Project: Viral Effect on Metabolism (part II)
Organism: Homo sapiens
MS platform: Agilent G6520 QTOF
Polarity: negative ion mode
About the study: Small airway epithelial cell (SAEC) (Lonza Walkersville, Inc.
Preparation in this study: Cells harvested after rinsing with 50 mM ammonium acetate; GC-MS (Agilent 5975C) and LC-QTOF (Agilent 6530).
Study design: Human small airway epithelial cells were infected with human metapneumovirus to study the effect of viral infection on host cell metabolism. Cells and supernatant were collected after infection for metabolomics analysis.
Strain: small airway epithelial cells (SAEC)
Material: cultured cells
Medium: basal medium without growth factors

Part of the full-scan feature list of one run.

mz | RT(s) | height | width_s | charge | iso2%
195.033 | 857 | 1.0e3 | 26 | - | -
463.285 | 858 | 2.0e3 | 5 | - | -
262.074 | 858 | 1.4e3 | 73 | - | -
450.313 | 858 | 1.4e3 | 65 | - | -
490.290 | 858 | 1.3e3 | 22 | - | -
140.941 | 858 | 1.2e3 | 53 | - | -
473.282 | 859 | 2.3e3 | 77 | - | -
515.290 | 859 | 1.8e3 | 67 | - | -
196.996 | 859 | 1.5e3 | 9 | - | -
307.018 | 859 | 1.1e3 | 10 | - | -
435.286 | 860 | 2.5e3 | 73 | - | -
472.255 | 860 | 1.4e3 | 15 | - | -
114.926 | 861 | 1.4e3 | 50 | - | -
533.259 | 861 | 1.4e3 | 25 | - | -
505.276 | 861 | 1.0e3 | 7 | - | -
414.250 | 862 | 1.3e3 | 9 | - | -
445.279 | 862 | 1.2e3 | 7 | - | -
625.396 | 862 | 1.1e3 | 34 | - | -
358.800 | 862 | 9.9e2 | 48 | - | -
582.369 | 863 | 2.1e3 | 67 | - | -
258.038 | 864 | 1.2e3 | 13 | - | -
388.131 | 864 | 1.1e3 | 33 | - | -
194.940 | 864 | 1.0e3 | 19 | - | -
624.406 | 865 | 9.9e2 | 26 | - | -
351.092 | 866 | 1.4e3 | 5 | - | -
263.105 | 866 | 1.3e3 | 18 | - | -
318.261 | 866 | 1.1e3 | 81 | - | -
274.054 | 867 | 1.9e3 | 26 | - | -
255.023 | 867 | 1.2e3 | 18 | - | -
491.273 | 868 | 1.0e3 | 7 | - | -
263.038 | 869 | 2.1e3 | 30 | - | -
417.270 | 869 | 1.6e3 | 46 | - | -
432.263 | 869 | 1.6e3 | 24 | - | -
365.228 | 869 | 1.5e3 | 12 | - | -
330.983 | 869 | 1.5e3 | 41 | - | -
339.032 | 869 | 1.3e3 | 16 | - | -
474.266 | 869 | 1.2e3 | 13 | - | -
404.229 | 869 | 1.0e3 | 22 | - | -
462.284 | 869 | 1.0e3 | 13 | - | -
582.366 | 870 | 2.0e3 | 8 | - | -
